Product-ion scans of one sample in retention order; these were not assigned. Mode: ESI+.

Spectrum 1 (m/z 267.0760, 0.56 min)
INTENSE [over 50%]: m/z 267.074
MODERATE [10 to 50%]: m/z 84.082 86.094 110.071 120.076 136.059 141.067 150.083 166.086 170.057 203.077 243.144
FAINT [up to 10%]: m/z 112.088 113.069 137.045 176.048 181.096 204.081 219.121 221.121 237.146 253.810

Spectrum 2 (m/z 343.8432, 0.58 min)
INTENSE [over 50%]: m/z 84.079 110.070
MODERATE [10 to 50%]: m/z 83.057 120.080 129.101 130.084 147.110 244.165 288.149 322.844 343.843
FAINT [up to 10%]: m/z 111.068 115.084 116.069 139.089 187.110 217.130 226.152 240.126 245.166 249.133 334.176

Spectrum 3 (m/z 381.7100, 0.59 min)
INTENSE [over 50%]: m/z 136.074
MODERATE [10 to 50%]: m/z 84.043 91.054 129.101 147.042 181.095 215.137 240.135
FAINT [up to 10%]: m/z 84.079 86.094 119.048 129.065 137.078 239.151 257.120 257.164 275.103 292.131 343.236 367.210 373.194 381.712

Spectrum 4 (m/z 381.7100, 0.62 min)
INTENSE [over 50%]: m/z 136.074
MODERATE [10 to 50%]: m/z 129.100 181.096 215.137 239.148 240.132
FAINT [up to 10%]: m/z 84.043 84.080 91.053 101.069 110.069 119.047 137.078 147.043 257.164 275.101 291.172 292.124 343.233 367.207 373.201 381.708

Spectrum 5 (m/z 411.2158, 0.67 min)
INTENSE [over 50%]: m/z 187.107
MODERATE [10 to 50%]: m/z 127.084 155.079 233.133 244.129 318.161 357.174 366.692 411.213
FAINT [up to 10%]: m/z 86.059 110.071 129.101 136.074 228.135 267.151 286.149 293.174 309.158 311.177 312.181 340.205 367.194

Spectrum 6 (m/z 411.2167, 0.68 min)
INTENSE [over 50%]: m/z 187.106 411.214
MODERATE [10 to 50%]: m/z 86.093 110.071 127.085 129.103 155.080 233.131 294.158 318.167 352.693 366.691
FAINT [up to 10%]: m/z 139.086 188.108 228.133 276.157 290.155 295.162 325.180 357.172 402.210 409.205

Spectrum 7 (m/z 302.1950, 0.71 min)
INTENSE [over 50%]: m/z 102.090 302.195
MODERATE [10 to 50%]: m/z 123.115
FAINT [up to 10%]: m/z 81.069 84.080 86.096 101.023 103.093 110.071 128.105 129.101 244.167

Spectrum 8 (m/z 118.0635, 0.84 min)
INTENSE [over 50%]: m/z 118.064
MODERATE [10 to 50%]: m/z 91.053

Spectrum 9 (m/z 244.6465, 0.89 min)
INTENSE [over 50%]: m/z 84.079 120.079 201.101
MODERATE [10 to 50%]: m/z 93.076 103.053 110.066 123.109 129.096 130.064 130.086 147.110 154.069 158.045 160.072 173.087 185.164 190.122 193.135 200.015 205.106 217.135 226.159

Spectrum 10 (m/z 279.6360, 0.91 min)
INTENSE [over 50%]: m/z 136.074 197.102
MODERATE [10 to 50%]: m/z 91.052 115.086 119.046 137.079 165.055 182.080 214.128
FAINT [up to 10%]: m/z 86.095 110.068 123.043 144.077 147.043 155.075 156.072 158.025 171.090 185.104 198.121 215.133 278.120

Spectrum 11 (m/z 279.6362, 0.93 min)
INTENSE [over 50%]: m/z 136.074 214.128
MODERATE [10 to 50%]: m/z 165.053 182.080 197.102
FAINT [up to 10%]: m/z 84.078 86.090 91.054 115.085 118.064 119.048 120.077 132.087 137.078 155.078 172.107 180.074 198.104 215.130 234.120 244.158 257.128

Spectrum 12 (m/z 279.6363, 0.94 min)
INTENSE [over 50%]: m/z 136.074
MODERATE [10 to 50%]: m/z 86.093 91.053 115.089 119.047 120.080 137.078 165.055 197.102 214.128 244.164
FAINT [up to 10%]: m/z 110.068 112.093 130.094 166.082 169.100 169.128 172.097 175.114 178.105 182.079 268.152

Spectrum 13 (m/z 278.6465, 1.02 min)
INTENSE [over 50%]: m/z 120.079
MODERATE [10 to 50%]: m/z 136.074
FAINT [up to 10%]: m/z 86.094 91.051 103.052 112.084 119.051 121.083 137.077 175.120 187.109 229.128 246.158

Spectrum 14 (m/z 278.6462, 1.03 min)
INTENSE [over 50%]: m/z 120.079
MODERATE [10 to 50%]: m/z 136.074
FAINT [up to 10%]: m/z 103.053 112.086 121.082 129.102 187.101 246.154

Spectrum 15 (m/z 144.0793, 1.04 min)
INTENSE [over 50%]: m/z 144.078
FAINT [up to 10%]: m/z 82.072 84.958 104.046 117.068 125.016 126.056 128.005

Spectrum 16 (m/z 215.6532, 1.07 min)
INTENSE [over 50%]: m/z 86.095 143.117
MODERATE [10 to 50%]: m/z 84.079 108.042 109.049 109.073 121.074 129.103 144.050 147.049 147.108 149.079 155.979 158.082 169.131 172.080 176.115 189.097 194.138 196.065 197.085 201.063

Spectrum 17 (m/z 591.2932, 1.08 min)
INTENSE [over 50%]: m/z 591.291
MODERATE [10 to 50%]: m/z 110.068 178.132 223.154 251.144 332.143
FAINT [up to 10%]: m/z 84.078 112.080 120.078 127.080 129.102 157.096 240.131 242.151 333.138 379.208 405.203 474.236 474.756 518.271 582.282 588.296

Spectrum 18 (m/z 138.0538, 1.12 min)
INTENSE [over 50%]: m/z 138.053
MODERATE [10 to 50%]: m/z 120.043
FAINT [up to 10%]: m/z 112.037 112.072 121.061

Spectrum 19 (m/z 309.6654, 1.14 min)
INTENSE [over 50%]: m/z 120.079
MODERATE [10 to 50%]: m/z 75.057 84.079 86.096 103.050 112.085 121.079 127.089 129.099 134.072 143.117 155.077 171.075 177.100 182.070 208.122 227.157 244.167 245.107 245.167 301.184 308.161

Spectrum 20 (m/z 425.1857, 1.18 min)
INTENSE [over 50%]: m/z 425.186
MODERATE [10 to 50%]: m/z 136.075 235.079
FAINT [up to 10%]: m/z 110.070 119.048 129.096 137.084 162.067 165.073 172.045 189.076 190.058 193.073 207.089 244.120 253.111 292.102 344.155 345.140 395.659 411.187 416.179

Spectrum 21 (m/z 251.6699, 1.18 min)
INTENSE [over 50%]: m/z 86.095
MODERATE [10 to 50%]: m/z 84.079 110.069 112.087 118.064 139.051 151.050 161.058 194.097 203.122 250.102
FAINT [up to 10%]: m/z 99.052 109.073 114.058 124.110 129.104 152.091 152.145 175.110 183.128 183.149 249.984

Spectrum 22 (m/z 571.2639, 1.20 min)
INTENSE [over 50%]: m/z 571.265
MODERATE [10 to 50%]: m/z 167.080
FAINT [up to 10%]: m/z 113.067 115.080 127.086 129.097 136.077 155.077 172.109 175.112 223.117 243.083 245.127 255.145 312.163 326.206 329.181 417.176 444.158 455.252 568.290 569.307

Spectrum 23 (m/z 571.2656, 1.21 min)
INTENSE [over 50%]: m/z 571.265
MODERATE [10 to 50%]: m/z 127.084 167.081 255.143
FAINT [up to 10%]: m/z 86.067 126.093 140.085 141.100 155.082 171.072 175.116 195.075 200.136 243.072 244.080 312.162 373.209 425.176 429.200 441.873 455.449 524.221

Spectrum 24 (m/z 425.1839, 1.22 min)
INTENSE [over 50%]: m/z 425.183
MODERATE [10 to 50%]: m/z 110.069 190.061 235.080
FAINT [up to 10%]: m/z 111.072 112.084 119.049 136.077 165.077 182.085 189.075 193.072 217.067 236.087 237.119 253.119 262.124 292.104 320.652 321.152 341.156 344.153

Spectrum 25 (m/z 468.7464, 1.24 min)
INTENSE [over 50%]: m/z 203.101 235.108 260.124
MODERATE [10 to 50%]: m/z 110.067 114.061 120.078 127.084 155.077 157.089 168.107 172.110 197.123 212.118 244.124 263.133 290.142 318.683 322.708 340.211 367.696 400.743 466.229

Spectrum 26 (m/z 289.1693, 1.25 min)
INTENSE [over 50%]: m/z 84.079 136.076
MODERATE [10 to 50%]: m/z 101.106 110.069 116.067 129.099 156.080 165.055 181.131 182.081 195.113 200.141 279.059 279.130
FAINT [up to 10%]: m/z 85.082 93.039 118.065 127.126 155.090 214.117 267.160 282.179

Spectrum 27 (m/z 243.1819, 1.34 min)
INTENSE [over 50%]: m/z 102.090 243.182
MODERATE [10 to 50%]: m/z 81.069 84.081 86.095 123.115
FAINT [up to 10%]: m/z 85.073 95.082 110.069 120.080 121.071 121.990 124.119 128.106 129.101 177.132 181.097 184.104

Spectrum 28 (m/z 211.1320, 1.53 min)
INTENSE [over 50%]: m/z 120.079
MODERATE [10 to 50%]: m/z 82.067 84.957 91.052 112.088 114.056 114.091 116.072 120.103 125.966 156.077 159.047 165.046 166.120 171.028 175.117 177.049 184.075 185.128 200.109 201.006 204.149

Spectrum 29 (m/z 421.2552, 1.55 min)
INTENSE [over 50%]: m/z 421.259
MODERATE [10 to 50%]: m/z 159.087 175.115 185.101 215.139 239.151 274.189
FAINT [up to 10%]: m/z 84.077 86.097 107.079 112.086 120.074 128.086 130.064 139.977 170.059 195.083 197.129 256.177 289.097 305.154 322.650

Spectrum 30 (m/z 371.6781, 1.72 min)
INTENSE [over 50%]: m/z 136.075
MODERATE [10 to 50%]: m/z 91.053 157.105 320.170
FAINT [up to 10%]: m/z 84.043 86.094 90.052 119.046 120.077 129.110 159.093 173.124 197.170 209.109 272.139 275.147 292.174 293.175 299.181 329.251 347.112 359.664

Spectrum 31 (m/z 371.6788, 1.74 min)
INTENSE [over 50%]: m/z 136.075
MODERATE [10 to 50%]: m/z 76.037 82.048 84.079 84.958 86.085 97.988 120.079 129.098 157.106 216.102 245.139 247.148 262.156 275.154 292.170 312.841 316.861 317.126 347.110 357.220 371.682

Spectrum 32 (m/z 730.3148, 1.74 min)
INTENSE [over 50%]: m/z 730.315
MODERATE [10 to 50%]: m/z 136.071 173.053
FAINT [up to 10%]: m/z 124.086 140.080 145.062 201.017 227.114 229.124 254.125 260.122 271.152 369.147 405.193 432.150 453.248 484.220 485.270 523.233 704.823 713.284 728.306

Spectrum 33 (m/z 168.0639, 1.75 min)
INTENSE [over 50%]: m/z 126.053 168.064
MODERATE [10 to 50%]: m/z 98.057 149.105
FAINT [up to 10%]: m/z 83.035 84.959 97.053 99.062 122.080 123.092 127.037 127.055 128.163 138.071 150.107

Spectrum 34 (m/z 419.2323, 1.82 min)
INTENSE [over 50%]: m/z 187.107
MODERATE [10 to 50%]: m/z 84.079 86.062 86.093 127.088 155.081 157.104 197.099 214.131 244.128
FAINT [up to 10%]: m/z 113.088 120.084 226.120 227.137 241.128 285.146 306.666 309.159 318.178 357.190 361.208 384.201

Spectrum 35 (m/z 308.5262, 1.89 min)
INTENSE [over 50%]: m/z 86.095
MODERATE [10 to 50%]: m/z 129.102 157.129
FAINT [up to 10%]: m/z 84.077 112.087 119.047 120.083 146.016 147.098 154.095 158.135 166.090 175.118 176.112 199.110 199.172 226.103 251.027 286.182 287.162 303.167 304.155

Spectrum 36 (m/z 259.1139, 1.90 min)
INTENSE [over 50%]: m/z 259.114
MODERATE [10 to 50%]: m/z 86.094 120.076
FAINT [up to 10%]: m/z 84.081 110.058 111.050 116.089 124.038 136.078 142.121 152.137 160.947 173.091 186.131 187.095 190.209 195.145 209.035 212.129 226.012 237.162 244.143

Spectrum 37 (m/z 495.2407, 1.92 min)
INTENSE [over 50%]: m/z 259.113
MODERATE [10 to 50%]: m/z 173.091 230.110 260.117
FAINT [up to 10%]: m/z 84.080 86.097 116.071 126.091 129.102 136.075 155.083 213.082 256.109 311.159 366.697 384.198 438.187 463.212 488.223 492.292 493.241 493.290

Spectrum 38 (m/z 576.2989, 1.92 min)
INTENSE [over 50%]: m/z 217.123 314.171 576.294
MODERATE [10 to 50%]: m/z 110.068 120.080 121.084 155.090 171.076 216.096 217.079 221.100 226.118 235.115 245.127 266.124 315.177 331.161 363.175 405.727 419.721 428.223 573.319

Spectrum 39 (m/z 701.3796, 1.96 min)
INTENSE [over 50%]: m/z 249.118
MODERATE [10 to 50%]: m/z 250.123 475.249
FAINT [up to 10%]: m/z 227.128 267.137 476.252 477.236

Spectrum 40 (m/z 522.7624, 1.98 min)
INTENSE [over 50%]: m/z 86.095 332.142
MODERATE [10 to 50%]: m/z 84.082 120.079 129.102 131.115 179.113 181.138 235.092 239.148 242.150 244.124 298.680 301.146 336.147 435.245 449.249 450.197 472.239 477.236 519.239 522.759

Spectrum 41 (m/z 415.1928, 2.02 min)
INTENSE [over 50%]: m/z 136.075
MODERATE [10 to 50%]: m/z 129.101 185.087 227.113 273.146
FAINT [up to 10%]: m/z 86.095 91.048 102.093 110.070 119.048 120.079 143.117 171.151 239.104 240.102 244.139 312.230 363.680 384.201 407.209 411.231 413.176

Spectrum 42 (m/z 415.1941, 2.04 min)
INTENSE [over 50%]: m/z 136.074
MODERATE [10 to 50%]: m/z 86.097 157.096 227.113 239.100
FAINT [up to 10%]: m/z 76.041 91.053 110.070 115.088 119.047 127.085 129.100 137.078 155.080 204.106 244.140 273.145 278.137 282.150 354.666 363.679 413.238

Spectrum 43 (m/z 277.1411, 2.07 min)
INTENSE [over 50%]: m/z 120.079 129.099 170.061 270.195
MODERATE [10 to 50%]: m/z 84.079 86.093 101.105 110.073 112.084 115.051 130.101 132.079 132.100 136.074 156.075 169.983 171.061 174.136 186.123 249.158 260.117 269.130

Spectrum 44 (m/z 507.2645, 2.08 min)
INTENSE [over 50%]: m/z 507.265
MODERATE [10 to 50%]: m/z 84.079 110.070 129.099 244.164 266.159
FAINT [up to 10%]: m/z 86.096 111.071 127.085 136.072 147.112 226.157 245.169 248.150 310.175 368.698 371.686 377.191 395.203 420.718 434.713 488.290

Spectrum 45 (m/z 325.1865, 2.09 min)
INTENSE [over 50%]: m/z 86.095
MODERATE [10 to 50%]: m/z 110.072 116.067 120.058 120.077 129.101 141.100 157.129 185.160 211.144 251.173 303.063
FAINT [up to 10%]: m/z 84.078 87.101 111.076 112.085 132.085 177.099 244.169 264.149 268.155 304.068

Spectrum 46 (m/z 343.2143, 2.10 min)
INTENSE [over 50%]: m/z 86.095
MODERATE [10 to 50%]: m/z 84.079 120.079 129.098 244.161 301.187
FAINT [up to 10%]: m/z 84.042 87.101 115.084 147.108 167.093 173.126 177.107 181.129 186.128 187.142 258.156 304.208 329.189 334.208 335.213 340.174

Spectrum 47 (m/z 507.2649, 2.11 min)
INTENSE [over 50%]: m/z 507.265
MODERATE [10 to 50%]: m/z 110.069 129.102 244.165 266.158
FAINT [up to 10%]: m/z 84.079 120.080 130.087 138.063 147.111 155.091 226.155 240.133 245.164 248.148 377.193 385.683 391.232 395.199 434.209 438.738 488.285

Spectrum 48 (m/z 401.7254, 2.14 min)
INTENSE [over 50%]: m/z 84.079 244.128
MODERATE [10 to 50%]: m/z 129.101 130.048 136.074 147.075 181.134 227.100 245.132 281.194 299.206
FAINT [up to 10%]: m/z 84.043 155.116 182.129 183.112 183.148 200.140 233.126 247.140 261.121 282.182 396.259

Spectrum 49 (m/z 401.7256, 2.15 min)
INTENSE [over 50%]: m/z 244.128
MODERATE [10 to 50%]: m/z 84.079 129.100 136.075 147.075 227.101 245.131 299.206 396.258
FAINT [up to 10%]: m/z 101.106 115.085 130.048 181.132 182.127 183.147 200.137 233.127 261.121 266.164 271.211 281.197 300.209

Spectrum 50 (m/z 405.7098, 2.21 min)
INTENSE [over 50%]: m/z 136.074
MODERATE [10 to 50%]: m/z 119.047 129.101 147.075 181.095 244.127
FAINT [up to 10%]: m/z 84.079 91.053 110.070 120.079 130.048 137.078 147.043 173.128 227.102 239.150 240.134 245.129 292.132 388.687 391.196 405.712

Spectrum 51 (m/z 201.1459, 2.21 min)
INTENSE [over 50%]: m/z 86.095
MODERATE [10 to 50%]: m/z 132.099 175.117
FAINT [up to 10%]: m/z 87.097 97.062 97.075 110.068 112.086 115.097 116.061 125.069 130.094 138.113 143.088 157.083 157.103 166.118 182.156 185.102 193.130

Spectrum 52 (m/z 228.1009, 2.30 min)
INTENSE [over 50%]: m/z 167.071 182.094 228.100
MODERATE [10 to 50%]: m/z 168.080 183.096
FAINT [up to 10%]: m/z 84.078 86.096 113.079 115.053 130.066 131.071 141.058 166.062 169.081 181.092 186.088 193.086 210.086 210.166 213.068 222.120 223.070

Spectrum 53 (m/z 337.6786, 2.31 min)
INTENSE [over 50%]: m/z 143.117 244.128
MODERATE [10 to 50%]: m/z 130.048 136.075 147.075 171.111 227.102 233.127 245.132 261.121
FAINT [up to 10%]: m/z 84.043 84.080 86.095 101.069 110.068 115.084 120.080 129.100 144.119 202.121 268.162 330.183

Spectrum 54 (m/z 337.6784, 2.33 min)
INTENSE [over 50%]: m/z 143.116 244.128
MODERATE [10 to 50%]: m/z 86.095 120.079 130.048 136.075 147.075 171.110 227.102 233.129 245.130
FAINT [up to 10%]: m/z 84.043 84.079 119.049 129.100 144.118 169.098 172.113 198.116 246.131 261.129 268.161

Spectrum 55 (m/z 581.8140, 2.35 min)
INTENSE [over 50%]: m/z 496.760 497.263
MODERATE [10 to 50%]: m/z 86.058 86.095 143.079 143.117 171.076 411.728 497.762
FAINT [up to 10%]: m/z 110.068 120.081 127.085 129.099 155.079 171.110 183.147 255.147 344.182 382.213 412.228 498.266 555.288

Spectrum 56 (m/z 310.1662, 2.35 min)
INTENSE [over 50%]: m/z 104.051 244.164
MODERATE [10 to 50%]: m/z 84.079 120.079 147.111 217.132 245.145 286.164
FAINT [up to 10%]: m/z 86.095 105.056 106.047 110.071 116.068 129.100 130.085 199.118 201.107 218.133 226.153 300.169

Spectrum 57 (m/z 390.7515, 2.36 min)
INTENSE [over 50%]: m/z 84.079 244.129
MODERATE [10 to 50%]: m/z 84.042 86.095 110.070 120.078 129.101 147.073 183.147 211.143 245.129 341.251 381.203
FAINT [up to 10%]: m/z 85.081 112.085 130.055 169.130 197.167 297.226 323.250 381.703 389.200

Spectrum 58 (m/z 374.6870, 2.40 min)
INTENSE [over 50%]: m/z 167.080 244.164
MODERATE [10 to 50%]: m/z 147.110 185.090 215.083 217.131 233.094 245.147
FAINT [up to 10%]: m/z 84.043 84.079 102.053 104.051 120.079 122.058 129.101 130.085 168.084 226.153 234.095 243.080 261.091 340.132

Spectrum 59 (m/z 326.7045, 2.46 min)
INTENSE [over 50%]: m/z 244.130
MODERATE [10 to 50%]: m/z 86.094 116.069 130.047 147.074 169.133 185.166 197.116 213.155 226.123 227.111 245.133 310.213
FAINT [up to 10%]: m/z 138.071 151.132 183.151 186.167 191.159 209.103 246.139 271.185 313.717

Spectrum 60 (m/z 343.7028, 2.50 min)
INTENSE [over 50%]: m/z 229.154
MODERATE [10 to 50%]: m/z 112.086 142.096 156.094 169.107 214.128 311.183
FAINT [up to 10%]: m/z 86.095 113.072 120.080 127.085 140.080 155.081 157.106 183.146 186.134 197.104 215.135 216.134 217.131 230.158 310.196

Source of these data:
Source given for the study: Homo sapiens
MS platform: maXis
Run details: setting: anaerobic; material: culture supernatant; medium: reinforced clostridial medium; extract: SPE, 100% methanol elution; method: C18 reverse phase, positive ESI, maXis Impact HD
Project: HMP cultures full set
Accession: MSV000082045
